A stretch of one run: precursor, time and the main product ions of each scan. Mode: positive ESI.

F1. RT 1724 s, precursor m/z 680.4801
m/z          intensité
=========================
478.2922     35
521.2353     33
623.3679     45
637.1420     34
643.8111     33
644.8705     42
663.2717     100
663.9027     33
664.4872     56
670.1807     35

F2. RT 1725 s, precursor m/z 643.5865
m/z          intensité
=========================
489.7481     14
572.7838     16
575.4825     23
582.3052     28
585.3345     25
596.6470     20
599.2809     54
600.4510     18
625.4003     100
626.1376     28

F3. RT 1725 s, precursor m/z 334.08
m/z          intensité
=========================
272.1540     16
274.1822     18
288.1430     33
289.1283     13
290.1728     20
292.6783     12
306.2032     24
315.2037     43
316.0931     100
317.1187     22

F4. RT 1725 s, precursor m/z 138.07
m/z          intensité
=========================
68.9873      8
95.9228      29
96.8780      100
98.1043      9
108.8883     10
109.8933     43
111.0551     29
120.0050     14
120.9834     55
122.9596     17

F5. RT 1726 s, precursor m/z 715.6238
m/z          intensité
=========================
342.9388     21
392.4498     22
510.4910     22
587.0386     37
629.3787     22
643.2939     30
657.3682     28
669.1061     31
697.3048     100
697.9605     24

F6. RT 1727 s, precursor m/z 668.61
m/z          intensité
=========================
278.1640     39
505.4051     43
531.4413     37
541.3816     40
601.0847     57
627.2825     43
632.9193     39
641.2024     34
650.1987     100
651.2377     50

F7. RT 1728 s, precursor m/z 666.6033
m/z          intensité
=========================
557.2767     20
602.2455     27
609.1345     33
619.9482     24
620.7464     32
622.2724     30
629.3760     31
631.3873     29
648.5031     100
649.2327     46

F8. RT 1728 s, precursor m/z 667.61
m/z          intensité
=========================
387.0697     25
530.8954     25
622.0161     41
624.5084     34
631.2027     55
632.3045     38
639.6218     29
649.0115     25
649.5726     100
650.2178     53

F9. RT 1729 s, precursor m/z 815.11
m/z          intensité
=========================
395.2237     32
425.9803     35
460.0973     31
491.9070     42
678.8977     40
739.1613     35
769.2089     53
778.6266     50
796.3945     33
797.0959     100

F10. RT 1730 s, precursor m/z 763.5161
m/z          intensité
=========================
483.3711     36
499.1069     38
575.3267     40
635.3958     43
664.2993     45
717.3172     40
727.6843     44
728.4323     34
745.3913     100
746.3862     51

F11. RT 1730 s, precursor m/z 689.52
m/z          intensité
=========================
351.2676     24
561.3348     48
621.0552     40
629.6434     37
642.7554     37
645.4882     39
646.2378     29
653.4039     30
659.3318     25
671.1754     100

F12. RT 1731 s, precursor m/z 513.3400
m/z          intensité
=========================
441.2070     30
445.2029     26
451.2784     37
454.2859     25
467.1697     32
469.0474     60
477.1911     21
485.0958     21
495.3224     100
496.3667     57

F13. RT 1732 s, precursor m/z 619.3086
m/z          intensité
=========================
455.3635     2
499.3472     100
500.3173     20
515.4288     3
539.3365     11
540.2413     2
573.1745     1
575.2672     1
600.3829     1
601.1494     4

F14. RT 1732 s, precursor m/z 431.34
m/z          intensité
=========================
226.9240     5
362.8087     46
371.2302     7
372.2416     6
373.0692     6
386.0032     5
387.2372     17
389.3344     5
413.1982     100
414.1918     18

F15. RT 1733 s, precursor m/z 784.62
m/z          intensité
=========================
388.3483     20
392.2355     28
608.4523     26
656.5231     22
666.4687     38
723.3412     22
724.2178     56
740.1586     25
766.1085     34
766.7944     100

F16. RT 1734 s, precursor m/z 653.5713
m/z          intensité
=========================
201.0646     42
383.4123     100
384.3656     41
586.0997     48
586.9793     39
608.1463     64
611.1595     54
626.5380     39
636.3030     100
637.1234     90

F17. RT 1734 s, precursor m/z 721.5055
m/z          intensité
=========================
458.2761     34
465.3022     29
533.0485     39
593.3317     50
659.2180     28
661.5430     29
677.3615     99
703.0115     28
703.6296     100
704.5310     31

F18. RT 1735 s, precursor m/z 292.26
m/z          intensité
=========================
219.1453     100
232.0089     6
246.1802     7
247.1051     7
248.0963     6
249.1680     4
250.0663     5
264.1701     8
274.1040     33
275.0450     16

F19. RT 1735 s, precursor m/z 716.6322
m/z          intensité
=========================
383.3016     43
388.2054     37
588.1873     46
648.0026     30
656.4515     31
670.1195     35
671.9983     32
672.5597     69
698.2416     100
699.3904     45

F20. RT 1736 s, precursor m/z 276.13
m/z          intensité
=========================
216.1492     18
216.9993     17
230.0517     27
230.9904     12
232.0175     19
233.1466     10
234.1765     22
248.2522     21
258.1311     100
259.1516     20

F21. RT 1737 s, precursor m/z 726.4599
m/z          intensité
=========================
431.1183     100
432.2501     16
449.1932     24
450.4461     9
517.4543     7
633.9572     8
679.8311     6
682.1342     6
683.2889     16
707.8994     7

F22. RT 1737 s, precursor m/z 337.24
m/z          intensité
=========================
279.0333     16
291.0503     12
293.1169     14
294.2025     13
295.2139     15
296.0629     14
309.0530     18
310.1301     11
319.1216     100
320.1434     39

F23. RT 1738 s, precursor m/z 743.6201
m/z          intensité
=========================
493.5620     14
657.5197     22
661.5353     19
684.0981     13
685.3917     13
699.2919     13
700.2078     21
725.4324     100
726.2491     16
727.5839     17

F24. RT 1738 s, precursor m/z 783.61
m/z          intensité
=========================
493.1433     16
646.8383     9
655.4658     18
666.4532     16
715.2413     17
737.0574     13
739.4178     14
747.3795     23
755.1603     8
765.5634     100

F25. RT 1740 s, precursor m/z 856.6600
m/z          intensité
=========================
400.7669     4
424.3781     4
601.1286     4
696.2969     4
719.8367     3
726.4534     5
792.7746     4
809.8442     3
838.5839     7
856.6725     100

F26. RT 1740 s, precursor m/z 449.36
m/z          intensité
=========================
361.0575     23
389.2643     34
391.1509     26
403.1138     35
405.1692     68
421.3262     39
422.1533     28
431.0978     98
432.1314     100
449.3586     33

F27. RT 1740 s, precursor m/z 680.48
m/z          intensité
=========================
372.2223     47
423.2133     56
543.8103     44
553.4401     60
633.9948     54
636.1683     45
637.1849     86
662.3076     100
663.3438     71
663.9093     42

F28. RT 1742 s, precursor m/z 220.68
m/z          intensité
=========================
163.1138     18
175.9918     21
177.0756     38
177.9615     36
179.1687     38
192.0720     24
193.1907     20
202.1238     85
203.0628     100
204.1255     69

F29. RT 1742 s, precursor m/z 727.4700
m/z          intensité
=========================
431.2066     68
432.0849     100
449.5279     42
454.5378     19
474.1537     25
599.4739     36
669.1235     25
681.6694     24
683.3686     21
709.3006     77

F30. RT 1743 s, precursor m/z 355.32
m/z          intensité
=========================
128.9202     2
295.1921     7
296.2290     5
312.6603     4
313.2336     100
314.1943     53
331.0641     28
332.1049     15
337.2158     4
338.1345     2

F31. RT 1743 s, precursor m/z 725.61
m/z          intensité
=========================
233.0966     13
431.0865     100
445.2596     20
449.0901     30
489.0840     13
597.5385     25
648.0172     13
678.9946     21
681.2206     16
708.1593     19

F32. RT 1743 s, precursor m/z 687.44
m/z          intensité
=========================
497.0865     31
503.4013     26
602.2452     28
619.5273     39
642.5487     29
643.3375     60
659.4005     38
668.3110     32
669.3820     100
670.4132     34

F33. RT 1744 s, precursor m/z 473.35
m/z          intensité
=========================
344.1022     7
357.2154     6
405.0822     9
413.3078     100
415.2470     11
429.2094     23
430.2821     18
431.2260     74
455.2206     50
456.2159     26

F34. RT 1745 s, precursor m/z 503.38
m/z          intensité
=========================
192.9284     19
357.1790     15
375.2508     16
435.1517     20
445.1828     19
459.1793     32
460.1736     27
485.2130     99
486.2079     44
487.2379     100

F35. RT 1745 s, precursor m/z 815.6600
m/z          intensité
=========================
449.1318     8
713.6068     13
725.4289     10
757.4598     100
769.1583     11
773.5121     46
775.2302     8
777.9019     9
779.4097     9
797.3265     17

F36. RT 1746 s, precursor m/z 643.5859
m/z          intensité
=========================
375.1914     20
515.2955     22
559.2514     29
569.3154     22
575.3173     20
599.3454     35
607.2157     27
615.2073     22
625.2302     100
626.1656     61

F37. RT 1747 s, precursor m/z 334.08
m/z          intensité
=========================
273.1535     13
287.1640     13
288.1611     21
289.1476     17
290.2004     17
305.0234     14
306.0901     24
315.1674     44
316.0756     100
317.3084     16

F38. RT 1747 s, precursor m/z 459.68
m/z          intensité
=========================
391.1163     13
398.2821     15
400.3090     16
401.1097     24
402.4772     13
413.1163     38
414.2034     27
415.1589     27
441.1505     100
442.1796     82

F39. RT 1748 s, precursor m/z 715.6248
m/z          intensité
=========================
432.9760     40
480.3461     30
587.4592     37
648.1293     28
669.8653     28
671.2861     100
673.3126     47
679.1882     52
697.1430     77
698.0128     48

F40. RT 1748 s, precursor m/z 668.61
m/z          intensité
=========================
370.2021     29
532.1182     34
541.0647     36
611.1782     29
621.6452     36
624.1473     29
627.4976     41
633.4090     43
650.3423     100
651.4047     53

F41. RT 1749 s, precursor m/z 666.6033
m/z          intensité
=========================
344.9025     49
463.0572     40
619.9647     77
620.5424     70
622.2332     91
625.3657     77
631.3353     38
638.6307     38
643.1221     71
648.3944     100

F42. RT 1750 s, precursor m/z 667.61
m/z          intensité
=========================
411.3886     36
535.1077     34
598.9753     36
617.4569     32
620.9347     61
621.5945     57
624.4052     44
640.1641     46
649.1844     100
650.2525     53

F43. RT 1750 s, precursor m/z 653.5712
m/z          intensité
=========================
201.1562     16
383.3978     100
401.2835     18
407.1439     22
585.2598     20
591.3087     14
609.2494     22
611.2238     15
635.2602     66
636.2031     25

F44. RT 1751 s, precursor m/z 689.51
m/z          intensité
=========================
392.3603     61
492.7929     56
553.2357     64
621.2114     90
633.0504     75
643.3290     57
645.3865     100
646.1818     84
651.3937     58
672.3502     73

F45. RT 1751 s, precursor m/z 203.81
m/z          intensité
=========================
125.9683     31
159.9729     26
161.0329     38
161.9953     76
163.0063     57
175.0491     54
175.9930     59
186.0220     100
187.0040     63
187.9931     25

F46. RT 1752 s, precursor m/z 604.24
m/z          intensité
=========================
273.0385     36
535.7941     27
545.3201     30
558.2220     24
559.2621     28
560.1333     36
576.3796     26
585.3057     42
586.1190     100
587.0515     29

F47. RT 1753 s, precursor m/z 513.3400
m/z          intensité
=========================
369.2453     22
439.4926     24
453.1946     24
467.0872     29
469.1948     79
470.2115     24
486.0866     29
494.3863     19
495.3159     100
496.2539     48

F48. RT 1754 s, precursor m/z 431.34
m/z          intensité
=========================
294.8087     13
362.6982     52
371.2353     14
372.2847     9
373.1579     9
387.0547     22
388.1400     10
403.0720     10
413.2230     100
414.3233     17

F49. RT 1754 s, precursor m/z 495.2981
m/z          intensité
=========================
427.0419     25
433.2502     18
434.9696     16
437.0610     11
449.1066     14
451.2766     39
465.2261     15
477.1297     65
478.2879     21
495.3010     100

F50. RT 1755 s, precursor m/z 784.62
m/z          intensité
=========================
417.1057     28
520.4877     26
569.2167     26
657.5001     24
664.5685     31
666.3795     53
668.3181     35
699.3907     28
766.2410     100
766.8008     26

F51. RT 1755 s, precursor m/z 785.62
m/z          intensité
=========================
358.2001     35
467.3373     36
489.4734     43
641.4406     35
657.3380     98
683.1826     34
717.3439     61
743.3373     100
767.0522     41
767.6510     59

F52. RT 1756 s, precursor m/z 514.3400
m/z          intensité
=========================
378.0716     16
429.2220     34
447.0111     19
452.2108     19
454.0345     17
470.3597     37
471.2394     39
486.2446     33
496.1440     100
497.1101     70

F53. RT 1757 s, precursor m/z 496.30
m/z          intensité
=========================
428.2022     26
435.9263     20
437.3914     34
450.2154     26
452.3530     35
453.2114     32
454.1893     23
460.3154     30
478.2165     100
479.1634     62

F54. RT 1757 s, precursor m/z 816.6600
m/z          intensité
=========================
455.3823     12
628.3013     11
640.5750     15
734.9889     13
736.9771     11
758.4542     100
774.7338     18
780.1701     10
784.4727     10
798.4368     18

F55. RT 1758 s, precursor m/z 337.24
m/z          intensité
=========================
278.0595     31
292.0736     24
293.1910     35
295.0841     21
296.2074     24
309.1606     27
310.1806     17
318.2137     20
319.0991     100
320.1813     71

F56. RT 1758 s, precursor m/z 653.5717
m/z          intensité
=========================
355.1221     16
370.3340     16
371.2227     22
383.2976     74
527.1464     19
610.2260     31
623.6331     22
636.3786     100
637.3223     23
639.5322     18

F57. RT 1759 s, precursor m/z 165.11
m/z          intensité
=========================
82.8991      21
108.9681     6
121.9697     7
122.9587     12
123.9905     100
136.1482     4
137.0480     19
138.1098     4
147.0160     16
147.9567     83

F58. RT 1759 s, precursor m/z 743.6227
m/z          intensité
=========================
411.2505     16
533.4114     19
613.3679     16
620.6310     15
649.4198     18
699.4206     22
715.2071     11
725.2806     100
727.3918     11
731.3330     12

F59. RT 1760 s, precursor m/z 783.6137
m/z          intensité
=========================
381.1810     16
503.2846     17
646.9681     18
655.2229     16
665.3343     19
666.3405     13
701.4255     19
715.1677     16
726.2919     14
765.4785     100

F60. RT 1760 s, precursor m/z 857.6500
m/z          intensité
=========================
526.8109     35
720.7380     30
725.1420     31
729.4813     49
757.4765     46
777.3555     32
810.5382     29
811.1738     34
815.3276     100
840.5341     40

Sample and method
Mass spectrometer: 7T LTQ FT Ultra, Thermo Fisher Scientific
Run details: run type: pooled QC; method: reverse phase LC, positive ESI, FT-ICR
Study: MetaboLights MTBLS281 - GNPS Sponge exhalent seawater contains a unique chemical profile of dissolved organic matter
Tags: Coral reef sea water
MassIVE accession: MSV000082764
